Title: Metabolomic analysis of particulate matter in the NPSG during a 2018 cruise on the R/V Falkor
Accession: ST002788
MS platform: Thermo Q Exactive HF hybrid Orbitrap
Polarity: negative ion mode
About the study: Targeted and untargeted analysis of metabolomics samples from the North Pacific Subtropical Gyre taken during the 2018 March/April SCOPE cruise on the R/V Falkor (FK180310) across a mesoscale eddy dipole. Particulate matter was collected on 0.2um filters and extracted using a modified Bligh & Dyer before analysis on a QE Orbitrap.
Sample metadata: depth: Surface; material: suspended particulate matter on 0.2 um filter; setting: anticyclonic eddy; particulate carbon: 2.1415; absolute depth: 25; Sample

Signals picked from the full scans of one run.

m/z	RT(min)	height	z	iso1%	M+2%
273.135	16.12	8.8e4	-	-	-
60.869	16.15	5.7e5	-	-	-
61.009	16.15	1.6e5	-	-	-
60.975	16.17	1.3e5	-	-	-
210.908	16.17	1.1e5	-	-	-
90.009	16.18	3.0e5	-	-	-
93.008	16.18	2.5e5	-	-	-
147.067	16.18	2.4e5	-	-	-
72.008	16.18	1.3e5	-	-	-
111.044	16.18	9.6e4	-	-	-
118.040	16.20	5.2e5	-	-	-
157.051	16.20	4.3e5	-	-	-
171.067	16.20	4.2e5	-	-	-
159.067	16.20	4.1e5	-	-	-
123.055	16.20	3.7e5	-	-	-
200.094	16.20	1.5e5	-	-	-
219.087	16.20	1.5e5	-	-	-
140.046	16.20	1.3e5	-	-	-
63.999	16.20	1.3e5	-	-	-
83.993	16.20	1.2e5	-	-	-
139.050	16.20	1.0e5	-	-	-
112.936	16.20	8.7e4	-	-	-
65.997	16.21	4.2e5	-	-	-
99.019	16.21	2.5e5	-	-	-
72.992	16.21	1.3e5	-	-	-
243.124	16.21	1.1e5	-	-	-
185.154	16.23	9.5e4	-	-	-
116.933	16.24	1.3e5	-	-	-
60.967	16.26	4.2e5	-	-	-
98.955	16.26	3.4e5	-	-	-
259.119	16.26	1.5e5	-	-	-
103.039	16.26	1.0e5	-	-	-
134.981	16.30	6.8e5	-	-	-
227.329	16.30	2.0e5	-	-	-
87.019	16.30	9.9e4	-	-	-
273.134	16.30	8.9e4	-	-	-
198.956	16.30	8.8e4	-	-	-
61.001	16.32	6.3e5	-	-	-
60.869	16.32	4.7e5	-	-	-
113.060	16.32	1.1e5	-	-	-
107.043	16.33	4.4e5	-	-	-
134.071	16.33	1.6e5	-	-	-
193.073	16.33	1.5e5	-	-	-
164.939	16.33	1.1e5	-	-	-
174.078	16.33	9.9e4	-	-	-
61.027	16.35	2.9e5	-	-	-
138.019	16.35	9.2e4	-	-	-
237.124	16.35	8.9e4	-	-	-
66.009	16.38	7.0e5	-	-	-
81.045	16.38	6.5e5	-	-	-
65.997	16.38	5.9e5	-	-	-
95.024	16.38	4.8e5	-	-	-
175.062	16.38	4.5e5	-	-	-
110.035	16.38	4.3e5	-	-	-
116.024	16.38	3.5e5	-	-	-
93.008	16.38	3.4e5	-	-	-
125.035	16.38	3.2e5	-	-	-
94.004	16.38	3.1e5	-	-	-
97.040	16.38	2.7e5	-	-	-
138.066	16.38	2.7e5	-	-	-
161.046	16.38	2.6e5	-	-	-
160.051	16.38	2.4e5	-	-	-
150.030	16.38	2.4e5	-	-	-
152.046	16.38	2.2e5	-	-	-
166.061	16.38	1.8e5	-	-	-
113.034	16.38	1.8e5	-	-	-
125.899	16.38	1.7e5	-	-	-
184.062	16.38	1.7e5	-	-	-
178.061	16.38	1.6e5	-	-	-
190.073	16.38	1.6e5	-	-	-
147.029	16.38	1.2e5	-	-	-
123.019	16.38	1.1e5	-	-	-
111.044	16.38	1.1e5	-	-	-
72.008	16.38	1.0e5	-	-	-
128.034	16.39	1.0e5	-	-	-
176.932	16.45	9.2e4	-	-	-
60.957	16.47	1.8e5	-	-	-
94.029	16.47	1.2e5	-	-	-
155.070	16.47	1.1e5	-	-	-
226.054	16.50	1.1e5	-	-	-
61.017	16.51	3.6e5	-	-	-
256.946	16.51	9.4e4	-	-	-
158.007	16.53	1.1e5	-	-	-
225.089	16.53	9.7e4	-	-	-
60.869	16.56	4.7e5	-	-	-
107.024	16.56	4.6e5	-	-	-
147.067	16.56	3.3e5	-	-	-
162.066	16.56	3.2e5	-	-	-
202.073	16.56	2.5e5	-	-	-
146.071	16.56	1.8e5	-	-	-
60.974	16.56	1.5e5	-	-	-
116.019	16.56	1.1e5	-	-	-
122.035	16.57	7.0e5	-	-	-
136.051	16.57	7.0e5	-	-	-
148.051	16.57	6.8e5	-	-	-
65.013	16.57	6.2e5	-	-	-
130.040	16.57	5.4e5	-	-	-
121.051	16.57	5.3e5	-	-	-
163.062	16.57	5.3e5	-	-	-
134.035	16.57	5.1e5	-	-	-
120.056	16.57	4.6e5	-	-	-
105.045	16.57	4.4e5	-	-	-
150.066	16.57	3.8e5	-	-	-
175.062	16.57	3.8e5	-	-	-
108.019	16.57	3.6e5	-	-	-
186.078	16.57	3.2e5	-	-	-
95.024	16.57	3.1e5	-	-	-
173.082	16.57	1.9e5	-	-	-
191.057	16.57	1.5e5	-	-	-
61.010	16.57	1.5e5	-	-	-
98.966	16.59	6.3e5	-	-	-
87.008	16.59	4.5e5	-	-	-
152.046	16.59	1.6e5	-	-	-
80.011	16.59	1.5e5	-	-	-
113.060	16.59	9.9e4	-	-	-
103.039	16.65	8.8e4	-	-	-
190.974	16.67	4.6e5	-	-	-
61.027	16.70	2.7e5	-	-	-
173.104	16.70	2.5e5	-	-	-
138.019	16.70	1.2e5	-	-	-
257.939	16.71	3.7e5	-	-	-
83.993	16.71	1.4e5	-	-	-
213.149	16.73	1.3e5	-	-	-
198.078	16.77	1.8e5	-	-	-
119.060	16.77	1.2e5	-	-	-
80.964	16.79	6.5e5	-	-	-
131.035	16.79	5.2e5	-	-	-
122.035	16.79	4.8e5	-	-	-
95.024	16.79	3.3e5	-	-	-
93.008	16.79	2.8e5	-	-	-
172.062	16.79	1.9e5	-	-	-
166.061	16.79	1.4e5	-	-	-
289.130	16.79	1.2e5	-	-	-
134.071	16.79	1.1e5	-	-	-
190.073	16.80	1.5e5	-	-	-
60.974	16.82	1.6e5	-	-	-
60.016	16.82	1.2e5	-	-	-
60.869	16.83	6.0e5	-	-	-
87.019	16.83	1.0e5	-	-	-
129.055	16.86	3.8e5	-	-	-
134.960	16.86	1.3e5	-	-	-
277.130	16.88	1.4e5	-	-	-
136.051	16.91	6.9e5	-	-	-
134.035	16.91	6.5e5	-	-	-
105.045	16.91	6.1e5	-	-	-
163.062	16.91	5.8e5	-	-	-
130.040	16.91	5.5e5	-	-	-
121.051	16.91	5.2e5	-	-	-
133.051	16.91	5.2e5	-	-	-
118.040	16.91	4.9e5	-	-	-
157.051	16.91	4.8e5	-	-	-
121.040	16.91	3.4e5	-	-	-
90.009	16.91	2.9e5	-	-	-
69.008	16.91	1.8e5	-	-	-
94.029	16.91	1.6e5	-	-	-
161.046	16.91	1.6e5	-	-	-
72.008	16.91	1.5e5	-	-	-
150.030	16.91	1.3e5	-	-	-
191.056	16.91	1.3e5	-	-	-
191.093	16.91	1.3e5	-	-	-
135.982	16.91	9.8e4	-	-	-
60.869	16.92	5.8e5	-	-	-
128.034	16.92	1.1e5	-	-	-
96.055	16.92	1.1e5	-	-	-
89.023	16.94	1.9e5	-	-	-
63.999	16.94	1.4e5	-	-	-
116.933	16.94	1.2e5	-	-	-
149.994	16.95	1.1e5	-	-	-
117.003	16.97	1.4e5	-	-	-
94.992	17.00	1.0e5	-	-	-
112.998	17.00	9.7e4	-	-	-
61.009	17.01	1.6e5	-	-	-
228.089	17.01	9.5e4	-	-	-
120.019	17.01	9.4e4	-	-	-
94.913	17.01	8.9e4	-	-	-
98.966	17.03	6.5e5	-	-	-
60.869	17.03	5.0e5	-	-	-
164.046	17.03	1.2e5	-	-	-
140.046	17.03	1.0e5	-	-	-
66.009	17.04	5.1e5	-	-	-
189.078	17.04	2.9e5	-	-	-
60.957	17.04	2.7e5	-	-	-
125.035	17.04	2.3e5	-	-	-
84.019	17.04	1.8e5	-	-	-
113.034	17.04	1.8e5	-	-	-
69.008	17.04	1.4e5	-	-	-
72.992	17.04	1.4e5	-	-	-
139.050	17.04	1.2e5	-	-	-
160.062	17.04	1.2e5	-	-	-
184.007	17.04	1.1e5	-	-	-
172.976	17.06	5.7e5	-	-	-
98.955	17.06	5.4e5	-	-	-
102.988	17.06	5.4e5	-	-	-
346.872	17.06	3.9e5	-	-	-
348.870	17.06	2.1e5	-	-	-
152.046	17.06	1.6e5	-	-	-
194.930	17.06	1.3e5	-	-	-
210.078	17.06	1.1e5	-	-	-
166.054	17.06	1.0e5	-	-	-
138.019	17.11	1.2e5	-	-	-
256.947	17.11	1.2e5	-	-	-
107.037	17.11	1.1e5	-	-	-
227.327	17.14	2.0e5	-	-	-
226.054	17.14	1.3e5	-	-	-
61.008	17.15	1.4e5	-	-	-
150.950	17.15	1.0e5	-	-	-
60.869	17.17	5.7e5	-	-	-
61.017	17.17	3.8e5	-	-	-
108.038	17.18	1.3e5	-	-	-
133.984	17.20	5.9e5	-	-	-
98.966	17.21	6.9e5	-	-	-
158.007	17.21	1.1e5	-	-	-
117.055	17.23	8.5e4	-	-	-
83.993	17.24	1.2e5	-	-	-
96.911	17.26	1.2e5	-	-	-
118.941	17.26	1.2e5	-	-	-
128.034	17.26	9.5e4	-	-	-
125.899	17.29	1.8e5	-	-	-
72.008	17.29	1.1e5	-	-	-
61.004	17.30	1.1e5	-	-	-
164.046	17.33	2.3e5	-	-	-
152.046	17.33	2.0e5	-	-	-
72.992	17.33	1.5e5	-	-	-
134.071	17.33	1.4e5	-	-	-
94.003	17.33	1.1e5	-	-	-
138.030	17.33	1.1e5	-	-	-
60.869	17.35	5.3e5	-	-	-
104.985	17.35	1.0e5	-	-	-
219.088	17.35	9.6e4	-	-	-
61.027	17.36	2.8e5	-	-	-
97.040	17.36	2.5e5	-	-	-
69.008	17.36	2.2e5	-	-	-
135.055	17.36	1.3e5	-	-	-
191.093	17.36	9.0e4	-	-	-
60.967	17.38	4.9e5	-	-	-
108.936	17.38	1.1e5	-	-	-
90.009	17.39	3.3e5	-	-	-
116.024	17.39	2.2e5	-	-	-
190.073	17.39	1.3e5	-	-	-
140.046	17.39	1.3e5	-	-	-
122.035	17.41	5.2e5	-	-	-
61.017	17.41	3.4e5	-	-	-
108.056	17.41	9.9e4	-	-	-
135.982	17.42	1.0e5	-	-	-
63.999	17.44	1.5e5	-	-	-
146.054	17.44	1.0e5	-	-	-
60.869	17.45	5.3e5	-	-	-
213.149	17.45	1.1e5	-	-	-
115.002	17.45	9.5e4	-	-	-
61.027	17.47	2.7e5	-	-	-
227.327	17.47	1.7e5	-	-	-
93.008	17.48	3.3e5	-	-	-
277.130	17.48	1.4e5	-	-	-
222.930	17.48	1.0e5	-	-	-
60.869	17.50	5.5e5	-	-	-
157.051	17.50	4.4e5	-	-	-
107.024	17.50	4.2e5	-	-	-
139.050	17.50	2.0e5	-	-	-
166.061	17.50	1.9e5	-	-	-
216.089	17.50	1.8e5	-	-	-
67.029	17.50	1.7e5	-	-	-
150.030	17.50	1.6e5	-	-	-
60.974	17.50	1.5e5	-	-	-
123.019	17.50	1.5e5	-	-	-
69.008	17.50	1.5e5	-	-	-
83.993	17.50	1.5e5	-	-	-
165.077	17.50	1.3e5	-	-	-
191.057	17.50	1.3e5	-	-	-
84.019	17.50	1.3e5	-	-	-
72.992	17.50	1.2e5	-	-	-
127.050	17.50	1.1e5	-	-	-
191.975	17.52	1.8e5	-	-	-
61.010	17.52	1.5e5	-	-	-
203.093	17.55	2.0e5	-	-	-
61.004	17.58	1.4e5	-	-	-
100.039	17.58	1.2e5	-	-	-
187.097	17.58	9.9e4	-	-	-
213.089	17.59	9.6e4	-	-	-
118.941	17.62	1.5e5	-	-	-
259.119	17.62	1.4e5	-	-	-
215.092	17.64	1.7e5	-	-	-
60.974	17.65	1.6e5	-	-	-
289.130	17.65	1.0e5	-	-	-
61.004	17.67	1.4e5	-	-	-
116.933	17.67	1.1e5	-	-	-
210.078	17.67	8.8e4	-	-	-
135.055	17.68	8.9e4	-	-	-
61.027	17.70	2.6e5	-	-	-
137.940	17.70	1.3e5	-	-	-
164.939	17.70	1.0e5	-	-	-
256.947	17.70	9.0e4	-	-	-
60.957	17.71	2.9e5	-	-	-
227.329	17.71	2.0e5	-	-	-
150.950	17.71	1.1e5	-	-	-
60.869	17.73	5.4e5	-	-	-
155.999	17.73	1.4e5	-	-	-
61.017	17.74	4.2e5	-	-	-
183.067	17.74	9.8e4	-	-	-
97.065	17.76	1.0e5	-	-	-
187.097	17.77	8.9e4	-	-	-
150.030	17.79	1.1e5	-	-	-
90.009	17.80	3.8e5	-	-	-
116.024	17.80	2.0e5	-	-	-
190.073	17.80	1.9e5	-	-	-
61.010	17.80	1.7e5	-	-	-
61.009	17.80	1.5e5	-	-	-
227.331	17.85	1.5e5	-	-	-
60.974	17.89	1.6e5	-	-	-
61.009	17.89	1.4e5	-	-	-
95.979	17.89	1.1e5	-	-	-
110.024	17.91	1.3e5	-	-	-
72.008	17.91	1.2e5	-	-	-
98.955	17.91	9.6e4	-	-	-
104.985	17.91	9.4e4	-	-	-
113.023	17.91	8.8e4	-	-	-
60.869	17.92	5.6e5	-	-	-
213.149	17.94	1.1e5	-	-	-
133.059	17.94	9.7e4	-	-	-
214.071	17.96	3.6e5	-	-	-
289.129	17.96	1.2e5	-	-	-
138.019	17.96	1.1e5	-	-	-
103.039	17.96	9.1e4	-	-	-
134.960	17.97	1.3e5	-	-	-
158.007	17.97	1.2e5	-	-	-
60.869	18.03	5.2e5	-	-	-
176.956	18.03	9.5e4	-	-	-
90.009	18.06	6.3e5	-	-	-
93.008	18.06	5.9e5	-	-	-
175.062	18.06	5.5e5	-	-	-
107.024	18.06	5.4e5	-	-	-
124.051	18.06	5.0e5	-	-	-
125.035	18.06	4.7e5	-	-	-
162.066	18.06	4.6e5	-	-	-
189.078	18.06	4.2e5	-	-	-
121.040	18.06	4.0e5	-	-	-
160.051	18.06	3.6e5	-	-	-
172.062	18.06	3.6e5	-	-	-
144.056	18.06	3.5e5	-	-	-
119.024	18.06	3.4e5	-	-	-
186.078	18.06	3.2e5	-	-	-
133.040	18.06	3.1e5	-	-	-
161.046	18.06	3.1e5	-	-	-
116.024	18.06	2.9e5	-	-	-
146.035	18.06	2.6e5	-	-	-
216.088	18.06	2.4e5	-	-	-
146.071	18.06	2.4e5	-	-	-
198.078	18.06	2.2e5	-	-	-
94.003	18.06	2.0e5	-	-	-
94.029	18.06	1.9e5	-	-	-
210.078	18.06	1.8e5	-	-	-
150.030	18.06	1.7e5	-	-	-
228.089	18.06	1.6e5	-	-	-
176.046	18.06	1.6e5	-	-	-
183.067	18.06	1.5e5	-	-	-
84.019	18.06	1.5e5	-	-	-
179.057	18.06	1.4e5	-	-	-
203.093	18.06	1.3e5	-	-	-
193.072	18.06	1.1e5	-	-	-
97.065	18.06	1.1e5	-	-	-
147.030	18.06	1.0e5	-	-	-
66.009	18.08	5.1e5	-	-	-
65.997	18.08	4.5e5	-	-	-
110.035	18.08	3.8e5	-	-	-
82.040	18.08	3.5e5	-	-	-
108.019	18.08	3.4e5	-	-	-
111.019	18.08	2.3e5	-	-	-
67.029	18.08	1.5e5	-	-	-
138.030	18.08	1.5e5	-	-	-
100.003	18.08	1.2e5	-	-	-
115.003	18.08	9.9e4	-	-	-
158.046	18.09	1.6e5	-	-	-
117.003	18.11	1.5e5	-	-	-
208.949	18.11	8.7e4	-	-	-
95.024	18.12	5.0e5	-	-	-
140.046	18.12	2.1e5	-	-	-
128.034	18.12	1.6e5	-	-	-
72.992	18.12	1.3e5	-	-	-
129.018	18.12	1.3e5	-	-	-
100.039	18.12	1.2e5	-	-	-
225.089	18.12	8.6e4	-	-	-
227.325	18.14	1.9e5	-	-	-
277.129	18.14	1.3e5	-	-	-
61.017	18.17	5.0e5	-	-	-
60.967	18.17	4.5e5	-	-	-
164.046	18.17	2.0e5	-	-	-
134.071	18.17	1.5e5	-	-	-
188.954	18.17	1.1e5	-	-	-
108.936	18.17	1.0e5	-	-	-
83.993	18.18	1.2e5	-	-	-
150.959	18.23	1.8e5	-	-	-
100.039	18.23	1.1e5	-	-	-
259.119	18.23	1.1e5	-	-	-
98.966	18.27	6.7e5	-	-	-
61.115	18.27	6.3e5	-	-	-
60.869	18.27	5.6e5	-	-	-
94.963	18.27	1.7e5	-	-	-
60.016	18.27	1.3e5	-	-	-
72.008	18.27	1.2e5	-	-	-
113.034	18.29	1.9e5	-	-	-
84.019	18.29	1.5e5	-	-	-
